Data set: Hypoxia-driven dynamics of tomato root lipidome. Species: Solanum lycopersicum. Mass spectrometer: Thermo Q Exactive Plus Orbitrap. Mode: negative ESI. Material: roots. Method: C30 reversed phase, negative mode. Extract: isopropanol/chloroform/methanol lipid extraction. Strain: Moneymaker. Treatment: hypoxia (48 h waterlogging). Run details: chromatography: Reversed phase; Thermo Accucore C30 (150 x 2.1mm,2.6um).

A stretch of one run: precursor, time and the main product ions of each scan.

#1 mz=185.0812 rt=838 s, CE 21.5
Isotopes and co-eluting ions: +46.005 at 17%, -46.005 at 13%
59.0122:147
87.9578:113
95.9608:107
123.0796:116
125.0956:228
140.8989:293
141.0910:1000
156.8937:592
185.0812:761

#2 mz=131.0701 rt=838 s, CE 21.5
53.0182:154
71.0426:129
85.0643:271
87.0437:1000
99.9245:226
104.9803:143
113.9249:584
131.0699:456

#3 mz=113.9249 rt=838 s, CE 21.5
68.9942:779
69.9976:863
102.8947:57
113.9250:1000

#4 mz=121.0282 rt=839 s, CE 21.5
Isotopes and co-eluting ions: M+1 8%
54.7925:24
70.6260:181
94.0281:43
118.0805:27
121.0282:1000

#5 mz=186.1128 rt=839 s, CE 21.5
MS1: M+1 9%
55.9672:25
125.0959:617
158.8917:75
186.1127:1000

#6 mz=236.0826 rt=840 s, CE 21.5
68.9702:1000
68.9745:316
88.8703:40
91.9299:66
103.9187:60
118.0292:52
174.0086:96
176.0247:282
178.0408:376

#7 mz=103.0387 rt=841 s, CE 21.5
57.0331:1000
59.0487:242
62.9924:111
103.0388:325

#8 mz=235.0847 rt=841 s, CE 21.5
69.8972:410
69.9014:1000
85.9377:136
90.9321:305
102.9318:167
128.9845:146
145.0152:532
146.9585:306
162.8420:128
173.0107:196

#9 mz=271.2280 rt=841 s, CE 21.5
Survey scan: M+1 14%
148.9413:52
271.2279:1000

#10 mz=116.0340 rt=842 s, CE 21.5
73.0279:68
98.0235:60
99.9244:1000
100.9248:47

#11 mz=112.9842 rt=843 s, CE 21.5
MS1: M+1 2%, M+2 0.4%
59.0488:11
68.9943:1000
70.0386:11
112.9843:95

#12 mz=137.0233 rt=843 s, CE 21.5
93.0330:1000
108.0203:152
137.0235:779

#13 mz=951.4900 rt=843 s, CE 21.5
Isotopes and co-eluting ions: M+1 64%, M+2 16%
90.9321:122
91.9298:127
103.9301:44
146.9222:404
147.9199:265
148.9376:58
149.9358:1000
192.9285:236
193.9259:802
219.1288:54
219.1465:72
338.9756:35
411.9324:43
436.1763:34
438.4880:36
569.0195:46
650.1134:38
691.9164:49

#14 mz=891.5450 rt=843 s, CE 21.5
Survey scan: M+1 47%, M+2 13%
68.9943:161
69.9615:18
78.8896:16
112.9843:1000
275.8623:18
762.7594:23
856.2786:20

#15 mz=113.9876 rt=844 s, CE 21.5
68.9235:244
68.9277:1000
68.9943:765
69.9976:581
72.8925:43
97.9297:95
113.9879:118

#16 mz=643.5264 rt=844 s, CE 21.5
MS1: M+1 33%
63.0299:23
66.0617:22
68.9941:114
69.0797:203
69.0840:323
99.0494:22
112.9843:1000
120.0296:24
256.2599:26
302.2712:21
403.4491:26
537.6262:28

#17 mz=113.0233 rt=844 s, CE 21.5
59.0487:13
68.9942:1000

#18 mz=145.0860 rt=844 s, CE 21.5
83.0487:135
99.0799:53
99.9242:42
100.9322:421
101.0593:120
101.9321:43
115.9194:1000
116.9193:89
116.9269:41
132.9387:19
145.0861:95

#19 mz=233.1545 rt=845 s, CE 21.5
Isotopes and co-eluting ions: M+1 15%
63.0869:11
99.9244:10
135.9242:10
233.1541:1000

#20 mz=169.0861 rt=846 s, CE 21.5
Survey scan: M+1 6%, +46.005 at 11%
71.0488:62
96.0637:46
125.0595:81
125.0959:1000
169.0863:466

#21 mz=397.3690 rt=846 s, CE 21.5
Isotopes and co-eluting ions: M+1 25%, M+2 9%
97.2651:23
219.2766:21
226.2291:9
397.3687:1000

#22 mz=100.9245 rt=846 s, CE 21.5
57.0329:36
100.9246:1000

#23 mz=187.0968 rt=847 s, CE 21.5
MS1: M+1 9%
59.0123:26
69.0539:17
125.0959:447
142.8966:35
143.8978:64
158.8921:60
159.8933:98
187.0969:1000

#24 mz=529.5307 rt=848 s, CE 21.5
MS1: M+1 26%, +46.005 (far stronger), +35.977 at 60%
223.2067:17
240.2334:35
241.2174:33
244.2668:38
266.2491:130
266.2773:9
270.2823:54
273.2947:5
282.2434:26
305.3206:10
481.5102:13
497.5072:30
499.5223:61
529.5333:1000

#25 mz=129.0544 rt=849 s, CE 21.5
85.0281:1000
99.9246:291
101.0233:356
103.9420:233
129.0537:459

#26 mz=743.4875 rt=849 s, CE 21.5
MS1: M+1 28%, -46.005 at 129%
52.9744:25
140.0307:26
195.1629:33
219.0686:70
219.0883:30
255.2327:395
256.2365:128
279.2016:38
279.2329:1000
280.2366:453
743.4797:526

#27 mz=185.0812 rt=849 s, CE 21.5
91.0205:74
123.0809:116
125.0956:316
140.8988:470
141.0907:1000
156.8938:564
185.0812:788

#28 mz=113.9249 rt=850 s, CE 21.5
68.9943:838
69.9976:773
78.0059:32
97.9297:89
99.0017:27
113.9249:1000

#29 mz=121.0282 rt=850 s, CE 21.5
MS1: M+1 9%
52.4072:29
57.2271:24
62.0014:31
63.2875:25
70.6261:179
82.7611:24
94.0286:36
115.8046:22
121.0282:1000

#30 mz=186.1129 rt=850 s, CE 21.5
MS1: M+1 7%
86.9035:30
114.9304:30
125.0959:605
142.8974:39
158.8924:83
169.0855:32
186.1127:1000

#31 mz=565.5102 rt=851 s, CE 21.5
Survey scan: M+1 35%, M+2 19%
64.8833:133
97.9224:139
108.1456:144
235.0907:156
468.4791:146
482.0752:163
565.5045:1000

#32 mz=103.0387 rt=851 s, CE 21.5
57.0331:1000
59.0487:224
99.9236:115
100.9244:254
103.0384:357

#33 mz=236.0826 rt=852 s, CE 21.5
91.9301:237
103.9187:260
123.9445:123
154.0104:111
159.9309:106
167.9259:98
174.0077:259
176.0247:877
178.0405:1000
222.0820:110
236.0825:268

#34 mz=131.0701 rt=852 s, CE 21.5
69.0328:196
85.0643:384
87.0437:1000
87.9032:137
99.9242:371
111.0177:131
113.0230:211
113.9250:883
131.0701:601

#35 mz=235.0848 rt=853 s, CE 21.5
90.9319:394
102.9320:289
106.9269:244
128.9844:199
132.9460:169
145.0157:1000
146.9587:381
153.9962:180
185.9112:186

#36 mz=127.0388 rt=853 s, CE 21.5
81.5459:292
83.0488:1000
97.2647:679
99.3531:335
120.7050:310

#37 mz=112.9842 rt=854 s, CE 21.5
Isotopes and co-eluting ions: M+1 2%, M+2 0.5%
59.0488:12
68.9943:1000
112.9842:105

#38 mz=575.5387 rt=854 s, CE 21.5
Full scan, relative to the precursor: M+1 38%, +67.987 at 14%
266.2491:23
270.2821:14
499.5240:13
529.5330:1000

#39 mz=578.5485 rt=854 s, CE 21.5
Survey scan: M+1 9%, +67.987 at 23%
70.0376:620
128.0932:63
148.0968:68
168.9818:60
180.2003:63
264.9708:75
309.3026:72
513.8503:76
530.5345:149
532.5415:1000

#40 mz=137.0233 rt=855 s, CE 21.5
70.9673:145
70.9704:814
93.0330:1000
108.0200:151
137.0233:974
